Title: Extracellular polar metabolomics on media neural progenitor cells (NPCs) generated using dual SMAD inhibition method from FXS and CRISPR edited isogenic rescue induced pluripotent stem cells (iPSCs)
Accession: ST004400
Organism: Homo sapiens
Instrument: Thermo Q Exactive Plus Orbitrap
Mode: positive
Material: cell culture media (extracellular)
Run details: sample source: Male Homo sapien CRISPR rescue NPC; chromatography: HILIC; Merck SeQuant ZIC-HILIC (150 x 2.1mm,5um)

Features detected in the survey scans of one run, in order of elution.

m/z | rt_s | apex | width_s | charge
248.113 | 841 | 4.9e4 | 75 | -
206.067 | 841 | 4.8e4 | 55 | -
383.217 | 841 | 4.6e4 | 22 | -
115.050 | 841 | 4.4e4 | 10 | -
216.087 | 841 | 3.9e4 | 9 | -
126.128 | 841 | 3.3e4 | 13 | -
105.115 | 841 | 3.1e4 | 16 | -
365.206 | 842 | 3.6e4 | 14 | -
91.054 | 844 | 9.2e4 | 9 | -
172.169 | 844 | 4.2e4 | 87 | -
147.055 | 844 | 3.2e4 | 12 | -
184.097 | 844 | 3.1e4 | 17 | -
108.081 | 844 | 2.9e4 | 13 | -
88.080 | 844 | 2.9e4 | 9 | -
73.077 | 845 | 4.0e4 | 20 | -
154.050 | 845 | 3.7e4 | 26 | -
110.073 | 845 | 3.5e4 | 30 | -
120.091 | 847 | 5.9e4 | 124 | -
165.070 | 847 | 4.4e4 | 12 | -
272.185 | 847 | 4.4e4 | 59 | -
91.054 | 848 | 1.0e5 | 10 | -
148.108 | 848 | 4.4e4 | 45 | -
180.138 | 848 | 4.4e4 | 65 | -
130.123 | 848 | 3.4e4 | 10 | -
208.165 | 849 | 3.7e4 | 16 | -
88.079 | 851 | 8.5e4 | 51 | -
191.081 | 851 | 4.7e4 | 101 | -
157.028 | 851 | 4.6e4 | 51 | -
163.144 | 851 | 3.8e4 | 62 | -
84.012 | 851 | 3.3e4 | 19 | -
120.972 | 851 | 3.3e4 | 17 | -
251.160 | 852 | 9.2e4 | 179 | -
231.181 | 852 | 4.7e4 | 23 | -
146.137 | 852 | 3.5e4 | 14 | -
133.086 | 852 | 3.2e4 | 13 | -
126.103 | 854 | 3.1e5 | 29 | -
200.092 | 854 | 5.4e4 | 55 | -
96.958 | 854 | 4.7e4 | 59 | -
313.175 | 854 | 4.2e4 | 33 | -
215.157 | 854 | 4.2e4 | 16 | -
148.087 | 854 | 4.0e4 | 23 | -
257.005 | 854 | 3.0e4 | 7 | -
141.051 | 855 | 3.8e5 | 224 | 1
94.045 | 855 | 5.4e4 | 75 | -
239.160 | 855 | 4.1e4 | 13 | -
123.059 | 857 | 5.7e4 | 48 | -
180.044 | 857 | 4.8e4 | 93 | -
360.149 | 857 | 4.4e4 | 23 | -
178.035 | 857 | 3.0e4 | 12 | -
268.117 | 858 | 5.6e4 | 48 | -
161.071 | 858 | 5.3e4 | 16 | -
137.107 | 858 | 4.4e4 | 22 | -
212.105 | 858 | 4.0e4 | 16 | -
259.950 | 858 | 3.8e4 | 30 | -
152.107 | 860 | 3.9e4 | 12 | -
124.112 | 860 | 3.7e4 | 16 | -
240.142 | 861 | 3.7e4 | 22 | -
71.061 | 861 | 3.1e4 | 13 | -
118.082 | 863 | 8.5e4 | 94 | -
174.076 | 863 | 3.8e4 | 32 | -
91.054 | 864 | 1.2e5 | 12 | -
130.123 | 864 | 3.8e4 | 17 | -
117.139 | 864 | 3.5e4 | 26 | -
268.092 | 865 | 4.3e4 | 16 | -
278.995 | 867 | 5.8e4 | 107 | -
117.066 | 867 | 5.5e4 | 36 | -
87.056 | 867 | 5.3e4 | 93 | -
128.107 | 867 | 4.8e4 | 62 | -
188.139 | 867 | 4.6e4 | 136 | -
205.086 | 867 | 3.9e4 | 19 | -
208.133 | 867 | 3.8e4 | 22 | -
156.065 | 867 | 3.6e4 | 17 | -
279.101 | 867 | 3.6e4 | 32 | -
234.185 | 867 | 3.4e4 | 13 | -
248.196 | 867 | 2.9e4 | 10 | -
118.083 | 868 | 6.0e4 | 29 | -
352.921 | 868 | 3.3e4 | 12 | -
91.054 | 870 | 1.1e5 | 12 | -
137.984 | 870 | 5.7e4 | 88 | -
167.093 | 870 | 5.1e4 | 25 | -
112.040 | 870 | 4.6e4 | 68 | -
122.096 | 870 | 4.3e4 | 35 | -
122.060 | 870 | 4.2e4 | 13 | -
207.017 | 871 | 3.5e4 | 17 | -
280.162 | 871 | 3.5e4 | 13 | -
140.997 | 871 | 3.5e4 | 10 | -
192.138 | 873 | 5.4e4 | 35 | -
147.068 | 873 | 3.7e4 | 6 | -
84.012 | 873 | 3.7e4 | 9 | -
127.087 | 874 | 5.5e5 | 39 | -
100.040 | 874 | 4.4e4 | 25 | -
186.112 | 874 | 3.7e4 | 23 | -
154.122 | 874 | 3.5e4 | 20 | -
250.176 | 876 | 4.5e4 | 12 | -
160.116 | 876 | 4.0e4 | 23 | -
149.060 | 876 | 3.3e4 | 26 | -
213.094 | 876 | 3.0e4 | 20 | -
74.099 | 877 | 5.8e4 | 35 | -
268.118 | 877 | 5.5e4 | 32 | -
147.068 | 877 | 4.7e4 | 16 | -
216.087 | 877 | 4.3e4 | 17 | -
128.143 | 877 | 4.0e4 | 26 | -
118.091 | 878 | 7.2e4 | 48 | -
277.061 | 878 | 5.6e4 | 30 | -
316.950 | 878 | 3.9e4 | 39 | -
245.113 | 878 | 3.5e4 | 6 | -
125.060 | 878 | 3.1e4 | 9 | -
91.054 | 880 | 9.5e4 | 9 | -
279.101 | 880 | 4.4e4 | 12 | -
201.160 | 880 | 4.2e4 | 39 | -
149.013 | 880 | 3.7e4 | 7 | -
179.118 | 880 | 3.3e4 | 20 | -
150.077 | 881 | 1.6e5 | 103 | -
109.101 | 881 | 4.0e4 | 17 | -
293.934 | 883 | 5.8e4 | 33 | -
268.092 | 883 | 5.3e4 | 22 | -
399.013 | 884 | 3.9e4 | 13 | -
152.107 | 884 | 3.7e4 | 16 | -
148.087 | 884 | 3.5e4 | 12 | -
136.056 | 884 | 3.4e4 | 9 | -
253.147 | 886 | 3.7e4 | 41 | -
146.137 | 886 | 3.6e4 | 10 | -
105.099 | 887 | 6.5e4 | 10 | -
178.086 | 887 | 4.0e4 | 29 | -
196.097 | 887 | 3.2e4 | 13 | -
148.108 | 889 | 4.6e4 | 43 | -
130.134 | 889 | 3.8e4 | 20 | -
126.103 | 891 | 2.9e5 | 32 | -
250.093 | 891 | 6.0e4 | 22 | -
123.060 | 891 | 5.9e4 | 38 | -
91.054 | 893 | 1.1e5 | 14 | -
123.052 | 893 | 5.8e4 | 19 | -
118.090 | 894 | 7.1e4 | 27 | -
215.157 | 894 | 4.0e4 | 7 | -
471.912 | 894 | 3.6e4 | 12 | -
117.139 | 896 | 5.0e4 | 38 | -
161.071 | 896 | 4.1e4 | 30 | -
128.082 | 896 | 4.0e4 | 19 | -
180.138 | 897 | 4.0e4 | 41 | -
280.162 | 897 | 3.6e4 | 14 | -
122.086 | 899 | 4.4e4 | 81 | -
180.044 | 900 | 4.8e4 | 26 | -
399.013 | 900 | 4.2e4 | 20 | -
121.076 | 900 | 4.0e4 | 17 | -
282.119 | 900 | 3.6e4 | 16 | -
140.021 | 900 | 3.5e4 | 12 | -
118.091 | 902 | 7.2e4 | 72 | -
212.105 | 902 | 4.6e4 | 16 | -
167.107 | 902 | 4.0e4 | 19 | -
163.075 | 902 | 4.0e4 | 14 | -
175.086 | 902 | 3.6e4 | 14 | -
400.244 | 902 | 3.6e4 | 26 | -
210.112 | 903 | 4.4e4 | 61 | -
110.073 | 903 | 4.4e4 | 22 | -
115.050 | 903 | 4.2e4 | 101 | -
206.067 | 904 | 4.6e4 | 33 | -
221.074 | 904 | 3.5e4 | 7 | -
140.997 | 906 | 4.3e4 | 27 | -
165.070 | 906 | 3.6e4 | 9 | -
91.054 | 907 | 9.7e4 | 17 | -
193.122 | 907 | 4.5e4 | 78 | -
365.207 | 909 | 4.2e4 | 33 | -
241.179 | 909 | 3.0e4 | 12 | -
83.086 | 910 | 4.9e4 | 74 | -
147.084 | 910 | 4.2e4 | 33 | -
213.094 | 910 | 4.2e4 | 23 | -
312.944 | 910 | 4.0e4 | 26 | -
250.994 | 910 | 3.8e4 | 13 | -
156.065 | 910 | 3.6e4 | 16 | -
123.060 | 912 | 5.8e4 | 23 | -
268.117 | 912 | 5.1e4 | 22 | -
471.912 | 912 | 4.0e4 | 6 | -
122.060 | 912 | 4.0e4 | 33 | -
133.079 | 912 | 3.8e4 | 13 | -
103.123 | 912 | 3.7e4 | 39 | -
137.984 | 912 | 3.5e4 | 9 | -
122.078 | 912 | 3.1e4 | 10 | -
147.984 | 913 | 5.0e4 | 55 | -
245.113 | 913 | 4.3e4 | 12 | -
375.997 | 913 | 3.4e4 | 13 | -
235.913 | 915 | 6.4e4 | 48 | -
279.101 | 915 | 4.0e4 | 19 | -
195.088 | 915 | 3.6e4 | 19 | -
142.134 | 915 | 3.6e4 | 22 | -
205.086 | 915 | 3.4e4 | 10 | -
231.181 | 915 | 3.2e4 | 12 | -
203.102 | 915 | 3.1e4 | 16 | -
148.060 | 918 | 5.0e4 | 91 | -
152.107 | 918 | 4.1e4 | 20 | -
151.012 | 918 | 3.3e4 | 9 | -
233.914 | 919 | 6.9e4 | 61 | -
178.035 | 919 | 4.3e4 | 26 | -
164.107 | 919 | 3.4e4 | 13 | -
123.051 | 920 | 6.4e4 | 152 | -
103.956 | 920 | 6.3e4 | 65 | -
158.117 | 920 | 4.6e4 | 22 | -
278.995 | 920 | 3.5e4 | 27 | -
145.985 | 922 | 9.0e4 | 81 | -
74.095 | 922 | 7.0e4 | 142 | -
164.070 | 922 | 6.2e4 | 45 | -
137.107 | 922 | 5.2e4 | 46 | -
248.077 | 922 | 4.2e4 | 42 | -
140.997 | 922 | 3.9e4 | 17 | -
148.087 | 922 | 3.5e4 | 7 | -
157.028 | 922 | 3.5e4 | 13 | -
352.921 | 922 | 3.3e4 | 13 | -
91.054 | 923 | 1.0e5 | 14 | -
121.076 | 925 | 4.8e4 | 20 | -
122.086 | 925 | 4.3e4 | 43 | -
174.076 | 925 | 4.0e4 | 17 | -
175.108 | 925 | 3.4e4 | 22 | -
268.118 | 926 | 5.8e4 | 22 | -
471.912 | 926 | 4.9e4 | 12 | -
197.128 | 926 | 4.4e4 | 75 | -
149.013 | 928 | 8.2e4 | 68 | -
150.027 | 928 | 5.0e4 | 26 | -
156.065 | 928 | 4.5e4 | 19 | -
201.160 | 928 | 3.9e4 | 20 | -
146.137 | 928 | 3.7e4 | 17 | -
105.099 | 929 | 6.7e4 | 39 | -
147.068 | 929 | 4.9e4 | 42 | -
165.113 | 929 | 4.6e4 | 62 | -
206.102 | 929 | 4.2e4 | 51 | -
84.012 | 929 | 3.6e4 | 17 | -
184.097 | 929 | 3.5e4 | 22 | -
172.112 | 931 | 4.7e4 | 146 | -
117.066 | 931 | 3.8e4 | 42 | -
118.082 | 933 | 9.2e4 | 38 | -
316.950 | 933 | 5.1e4 | 29 | -
180.138 | 933 | 4.7e4 | 10 | -
134.071 | 933 | 3.0e4 | 12 | -
252.191 | 935 | 4.8e4 | 23 | -
277.957 | 935 | 3.1e4 | 13 | -
122.078 | 935 | 3.1e4 | 14 | -
393.935 | 936 | 5.8e4 | 137 | -
94.045 | 936 | 5.4e4 | 36 | -
313.175 | 936 | 4.2e4 | 10 | -
400.244 | 936 | 4.0e4 | 27 | -
123.059 | 938 | 6.1e4 | 13 | -
148.108 | 938 | 4.1e4 | 19 | -
312.944 | 939 | 5.0e4 | 55 | -
453.872 | 939 | 4.5e4 | 10 | -
148.087 | 941 | 4.2e4 | 17 | -
162.112 | 942 | 5.0e5 | 9 | -
239.106 | 942 | 3.6e5 | 6 | -
156.042 | 942 | 3.2e5 | 6 | -
250.051 | 942 | 2.8e5 | 10 | -
250.093 | 942 | 2.1e5 | 7 | -
192.113 | 942 | 5.9e4 | 14 | -
85.029 | 942 | 4.8e4 | 27 | -
429.278 | 942 | 4.7e4 | 13 | -
198.112 | 942 | 4.6e4 | 42 | -
373.945 | 942 | 4.1e4 | 25 | -
163.075 | 942 | 3.7e4 | 22 | -
107.070 | 942 | 3.6e4 | 12 | -
240.142 | 942 | 3.4e4 | 16 | -
91.055 | 944 | 9.4e4 | 19 | -
370.981 | 944 | 5.6e4 | 106 | -
180.044 | 944 | 4.3e4 | 62 | -
184.097 | 944 | 4.3e4 | 22 | -
189.160 | 944 | 3.9e4 | 17 | -
212.105 | 944 | 3.9e4 | 14 | -
73.077 | 944 | 3.9e4 | 19 | -
81.070 | 944 | 3.5e4 | 20 | -
192.138 | 945 | 5.2e4 | 59 | -
158.117 | 945 | 4.8e4 | 13 | -
164.107 | 945 | 4.2e4 | 19 | -
471.912 | 945 | 3.9e4 | 20 | -
137.984 | 945 | 3.1e4 | 9 | -
184.108 | 948 | 6.0e4 | 155 | -
206.102 | 948 | 4.2e4 | 22 | -
142.052 | 948 | 4.0e4 | 13 | -
182.129 | 949 | 3.7e4 | 25 | -
156.065 | 949 | 3.2e4 | 13 | -
118.091 | 951 | 6.6e4 | 35 | -
105.106 | 951 | 5.5e4 | 17 | -
316.950 | 951 | 4.0e4 | 12 | -
352.921 | 951 | 3.9e4 | 26 | -
212.105 | 952 | 4.4e4 | 10 | -
315.958 | 952 | 4.0e4 | 22 | -
157.028 | 952 | 3.9e4 | 13 | -
213.094 | 952 | 3.8e4 | 49 | -
205.086 | 954 | 4.5e4 | 30 | -
146.137 | 954 | 4.1e4 | 20 | -
208.133 | 954 | 4.0e4 | 6 | -
149.060 | 955 | 3.9e4 | 19 | -
174.076 | 955 | 3.7e4 | 25 | -
147.055 | 955 | 3.3e4 | 13 | -
148.060 | 957 | 5.2e4 | 19 | -
215.157 | 957 | 4.5e4 | 42 | -
107.070 | 957 | 4.0e4 | 10 | -
180.065 | 957 | 3.8e4 | 25 | -
88.079 | 961 | 7.2e4 | 12 | -
160.116 | 962 | 4.9e4 | 90 | -
210.133 | 962 | 3.7e4 | 10 | -
213.148 | 962 | 3.4e4 | 12 | -
122.060 | 964 | 4.7e4 | 36 | -
122.096 | 964 | 4.6e4 | 32 | -
277.957 | 964 | 3.9e4 | 9 | -
157.028 | 965 | 3.8e4 | 16 | -
205.086 | 965 | 3.6e4 | 6 | -
105.045 | 967 | 4.8e4 | 20 | -
198.076 | 967 | 4.2e4 | 9 | -
164.082 | 968 | 4.2e4 | 16 | -
454.906 | 968 | 4.1e4 | 12 | -
274.944 | 970 | 4.8e4 | 12 | -
399.013 | 970 | 4.3e4 | 59 | -
124.112 | 970 | 4.2e4 | 52 | -
189.160 | 971 | 4.3e4 | 10 | -
184.097 | 971 | 3.8e4 | 7 | -
84.012 | 971 | 3.3e4 | 12 | -
136.056 | 972 | 4.9e4 | 9 | -
163.144 | 972 | 4.1e4 | 22 | -
113.060 | 972 | 3.7e4 | 9 | -
197.128 | 972 | 3.7e4 | 30 | -
216.087 | 974 | 4.9e4 | 42 | -
191.081 | 974 | 4.9e4 | 30 | -
121.076 | 975 | 3.5e4 | 12 | -
105.106 | 977 | 5.9e4 | 14 | -
201.160 | 977 | 3.5e4 | 13 | -
282.119 | 980 | 3.9e4 | 12 | -
134.060 | 981 | 4.0e4 | 10 | -
199.000 | 981 | 3.5e4 | 9 | -
436.896 | 983 | 3.2e4 | 9 | -
239.106 | 984 | 3.1e5 | 9 | -
